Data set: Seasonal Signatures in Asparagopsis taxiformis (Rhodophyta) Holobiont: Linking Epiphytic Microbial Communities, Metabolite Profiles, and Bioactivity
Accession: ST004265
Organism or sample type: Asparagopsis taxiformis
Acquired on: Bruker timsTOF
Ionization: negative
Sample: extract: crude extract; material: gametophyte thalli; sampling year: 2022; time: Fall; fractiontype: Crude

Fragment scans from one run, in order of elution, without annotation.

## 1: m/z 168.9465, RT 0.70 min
Mz = [168.9474]
height = [9999]

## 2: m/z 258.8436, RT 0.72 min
Mz = [149.9226]
height = [9999]

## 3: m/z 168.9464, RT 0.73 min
Mz = [168.9460]
height = [9999]

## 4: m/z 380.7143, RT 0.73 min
Mz = [126.9052, 380.7139]
height = [9999, 1296]

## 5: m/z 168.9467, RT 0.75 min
Mz = [168.9467]
height = [9999]

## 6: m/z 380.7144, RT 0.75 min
Mz = [126.9052, 380.7148]
height = [9999, 1122]

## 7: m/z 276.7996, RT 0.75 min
Mz = [126.9055, 276.7993]
height = [9999, 3916]

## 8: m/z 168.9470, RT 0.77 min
Mz = [168.9474]
height = [9999]

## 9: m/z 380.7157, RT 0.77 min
Mz = [126.9051, 380.7151]
height = [9999, 1085]

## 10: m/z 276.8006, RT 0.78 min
Mz = [126.9051, 276.7992]
height = [9999, 3274]

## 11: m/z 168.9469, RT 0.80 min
Mz = [168.9474]
height = [9999]

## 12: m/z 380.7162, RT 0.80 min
Mz = [126.9053, 380.7153]
height = [9999, 965]

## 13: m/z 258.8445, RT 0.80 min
Mz = [118.9111, 258.8469]
height = [7690, 9999]

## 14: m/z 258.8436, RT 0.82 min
Mz = [159.0157, 258.8435]
height = [9999, 6967]

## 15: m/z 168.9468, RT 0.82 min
Mz = [168.9437]
height = [9999]

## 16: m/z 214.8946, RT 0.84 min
Mz = [170.8438, 214.8942]
height = [9999, 8710]

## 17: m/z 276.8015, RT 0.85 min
Mz = [126.9052, 193.4454, 212.8973, 276.8004]
height = [9999, 489, 594, 3576]

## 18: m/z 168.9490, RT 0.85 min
Mz = [168.9467]
height = [9999]

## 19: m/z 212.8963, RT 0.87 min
Mz = [168.9481, 212.8952]
height = [6288, 9999]

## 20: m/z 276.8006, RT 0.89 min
Mz = [126.9051, 276.8010]
height = [9999, 5063]

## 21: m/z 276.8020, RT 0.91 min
Mz = [126.9053, 176.9453, 198.8381, 276.7985]
height = [9999, 454, 420, 3735]

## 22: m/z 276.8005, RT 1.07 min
Mz = [126.9056, 181.9239, 276.7995]
height = [9999, 718, 5615]

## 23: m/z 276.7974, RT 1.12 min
Mz = [126.9045, 276.7995]
height = [9999, 3098]

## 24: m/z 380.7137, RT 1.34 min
Mz = [126.9050, 380.7146]
height = [9999, 1769]

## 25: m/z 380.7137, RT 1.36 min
Mz = [126.9050, 380.7137]
height = [9999, 1181]

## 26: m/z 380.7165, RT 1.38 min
Mz = [126.9051, 380.7146]
height = [9999, 1764]

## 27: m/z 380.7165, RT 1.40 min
Mz = [126.9052, 380.7151]
height = [9999, 1194]

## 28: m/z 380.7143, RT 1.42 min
Mz = [126.9050, 380.7132]
height = [9999, 1251]

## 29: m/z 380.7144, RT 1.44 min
Mz = [126.9053, 380.7149]
height = [9999, 1761]

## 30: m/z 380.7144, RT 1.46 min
Mz = [126.9051, 380.7146]
height = [9999, 1127]

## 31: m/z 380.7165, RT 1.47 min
Mz = [126.9055, 380.7149]
height = [9999, 965]

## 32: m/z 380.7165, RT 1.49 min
Mz = [126.9054, 380.7148]
height = [9999, 1548]

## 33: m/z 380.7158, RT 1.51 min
Mz = [126.9053, 380.7138]
height = [9999, 946]

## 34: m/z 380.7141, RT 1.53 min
Mz = [126.9050, 380.7144]
height = [9999, 1398]

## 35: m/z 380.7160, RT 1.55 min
Mz = [126.9051, 380.7149]
height = [9999, 1532]

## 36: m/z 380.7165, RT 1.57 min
Mz = [126.9051, 380.7145]
height = [9999, 1034]

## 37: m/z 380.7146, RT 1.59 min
Mz = [126.9052, 380.7149]
height = [9999, 1221]

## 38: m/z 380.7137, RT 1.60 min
Mz = [126.9050, 380.7143]
height = [9999, 1789]

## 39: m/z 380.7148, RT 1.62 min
Mz = [126.9050, 380.7126]
height = [9999, 1651]

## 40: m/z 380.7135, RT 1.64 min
Mz = [126.9053, 380.7150]
height = [9999, 1234]

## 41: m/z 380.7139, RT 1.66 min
Mz = [126.9052, 380.7150]
height = [9999, 1272]

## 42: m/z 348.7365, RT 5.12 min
Mz = [276.7549, 302.8919]
height = [9999, 2209]

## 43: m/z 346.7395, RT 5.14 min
Mz = [182.9718, 274.7534, 276.7485]
height = [4653, 9999, 4157]

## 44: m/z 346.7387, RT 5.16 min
Mz = [274.7532, 346.7384]
height = [9999, 2412]

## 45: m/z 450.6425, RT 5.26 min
Mz = [126.9048, 162.8426, 240.7535]
height = [9735, 9999, 9735]

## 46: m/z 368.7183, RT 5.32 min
Mz = [126.9050]
height = [9999]

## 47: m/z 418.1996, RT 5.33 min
Mz = [126.9050, 190.0982, 390.9940, 418.2036]
height = [8749, 9999, 8905, 7031]

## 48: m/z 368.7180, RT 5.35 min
Mz = [126.9047]
height = [9999]

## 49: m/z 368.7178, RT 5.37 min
Mz = [126.9060]
height = [9999]

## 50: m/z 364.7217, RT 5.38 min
Mz = [126.9069]
height = [9999]

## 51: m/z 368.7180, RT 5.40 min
Mz = [158.8466]
height = [9999]

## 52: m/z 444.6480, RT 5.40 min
Mz = [170.8463]
height = [9999]

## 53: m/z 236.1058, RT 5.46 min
Mz = [177.0931, 192.1165]
height = [4768, 9999]

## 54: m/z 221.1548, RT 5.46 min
Mz = [220.1498, 221.1475, 221.1586]
height = [7167, 7665, 9999]

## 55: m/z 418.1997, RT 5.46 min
Mz = [126.9040, 163.0890, 190.0978, 199.0998, 201.1134, 310.1333, 402.1750, 418.2033]
height = [2895, 8964, 9999, 4345, 2759, 3723, 2619, 7929]

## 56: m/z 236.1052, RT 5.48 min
Mz = [177.0929]
height = [9999]

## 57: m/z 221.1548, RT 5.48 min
Mz = [126.9060, 221.1553]
height = [7856, 9999]

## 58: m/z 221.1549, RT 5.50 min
Mz = [220.1455, 221.1561]
height = [4179, 9999]

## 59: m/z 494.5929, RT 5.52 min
Mz = [126.9041]
height = [9999]

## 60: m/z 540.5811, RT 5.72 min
Mz = [126.9056]
height = [9999]
